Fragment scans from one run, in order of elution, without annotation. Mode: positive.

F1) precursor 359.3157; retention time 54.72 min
m/z|Intensität
57.0110|19
69.0080|4
71.0080|12
73.0120|8
81.0431|8
85.0490|8
91.0630|6
94.9570|9
97.0760|13
99.0751|100
100.0410|39
109.0910|8
111.1350|4
134.9920|3
148.8640|5
177.1970|5
225.1990|3
269.1111|4
270.0530|7
315.3010|3
341.3470|24

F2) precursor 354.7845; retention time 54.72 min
m/z|Intensität
73.0041|69
91.0150|75
268.8750|11
285.0471|100
302.9061|3

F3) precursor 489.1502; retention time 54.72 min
m/z|Intensität
73.0440|8
74.0130|41
90.9660|13
105.0200|59
119.1401|17
123.0980|35
141.9430|8
148.9480|9
257.9571|8
300.9080|7
317.0090|9
375.0321|8
392.2040|12
399.3320|9
400.8741|19
401.2130|10
404.7710|9
411.2400|32
419.0051|100
422.0070|9
433.2150|11
473.5180|8

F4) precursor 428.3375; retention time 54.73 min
m/z|Intensität
57.0311|12
71.0051|18
71.9840|5
74.0871|7
81.0590|4
97.0721|3
121.1510|12
122.0921|5
139.1431|25
140.1111|14
185.0871|24
186.1301|15
203.1860|100
204.1250|60

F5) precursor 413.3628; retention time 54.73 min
m/z|Intensität
56.9650|28
58.9580|16
73.9201|21
85.1090|29
88.0790|21
100.9930|18
111.0910|48
114.9620|14
128.9450|10
149.0640|9
249.2210|12
267.3260|18
276.9581|9
301.0950|17
312.2261|10
354.7671|10
357.1410|25
357.6581|100
358.1190|11
359.3000|9
385.3161|20
386.1400|9

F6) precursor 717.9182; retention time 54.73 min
m/z|Intensität
184.1160|23
385.8390|24
386.8260|78
400.8101|43
428.9120|78
442.9300|35
443.7191|39
470.8411|86
484.8361|27
485.7290|28
495.8820|60
498.9090|35
512.8740|100
516.8541|36
523.8280|74
544.8890|35
552.9761|22
565.9160|56
566.7601|25
580.9700|89
593.8500|22
607.9891|71

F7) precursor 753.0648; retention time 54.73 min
m/z|Intensität
86.0840|7
88.9900|13
184.0450|100
356.8420|14
384.8030|19
400.7751|18
406.9480|8
440.8201|9
467.8560|7
468.8890|16
481.4001|10
482.9790|12
496.8390|14
506.2671|6
510.9080|12
552.0450|8
553.0830|13
559.3040|6
584.9310|10
632.4980|7
632.9600|29
633.3580|7

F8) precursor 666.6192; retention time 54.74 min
m/z|Intensität
71.0360|9
101.9220|7
121.0990|13
134.9960|12
136.9491|9
147.0150|17
149.0571|17
161.1560|8
165.0881|8
189.1651|8
207.1021|10
233.0190|17
282.3310|7
283.3190|9
289.0181|8
310.3560|13
367.0340|11
369.4320|100
370.2410|20
371.4231|21
478.4720|10
570.6040|7

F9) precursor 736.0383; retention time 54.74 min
m/z|Intensität
74.0790|58
88.0930|19
102.1160|100
355.7640|16
383.9990|10
384.8310|8
425.6880|11
441.7301|10
467.8330|13
482.3680|12
483.9391|10
510.0230|39
512.8420|8
523.8921|14
525.0780|12
525.8570|9
536.7970|14
551.9221|64
583.8850|11
618.6430|15
620.8931|47
657.8680|13

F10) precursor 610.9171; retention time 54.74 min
m/z|Intensität
73.0860|12
90.9130|7
92.0040|6
221.1250|18
239.0700|26
268.9640|9
285.0540|26
286.0271|17
298.9890|29
300.0050|19
355.0920|79
355.9380|100
402.2430|6
416.0311|10
419.2230|7
468.7470|18
469.1270|8
483.7760|7
510.9260|28
514.6860|9
519.8170|6
542.9911|16

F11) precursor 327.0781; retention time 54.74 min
m/z|Intensität
57.0000|6
73.0210|8
88.0400|4
91.0670|9
98.9010|13
102.1081|6
221.0311|66
225.0540|35
226.9940|4
239.1120|100

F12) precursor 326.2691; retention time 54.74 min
m/z|Intensität
56.9710|3
59.0190|14
71.0110|6
85.0450|4
88.0770|9
89.0221|4
117.0500|6
121.0281|6
183.0840|5
242.0670|100
284.0551|11

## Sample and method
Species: Homo sapiens
Instrument: Orbitrap Eclipse
Study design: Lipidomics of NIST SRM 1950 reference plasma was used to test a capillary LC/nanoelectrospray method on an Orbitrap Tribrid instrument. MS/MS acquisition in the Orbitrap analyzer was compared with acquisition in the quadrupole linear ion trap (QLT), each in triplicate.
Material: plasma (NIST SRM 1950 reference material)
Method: MS/MS in quadrupole linear ion trap
Study: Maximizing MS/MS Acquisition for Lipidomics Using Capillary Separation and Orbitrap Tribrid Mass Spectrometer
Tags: lipidomics, nanoLC, tribrid instrument
Repository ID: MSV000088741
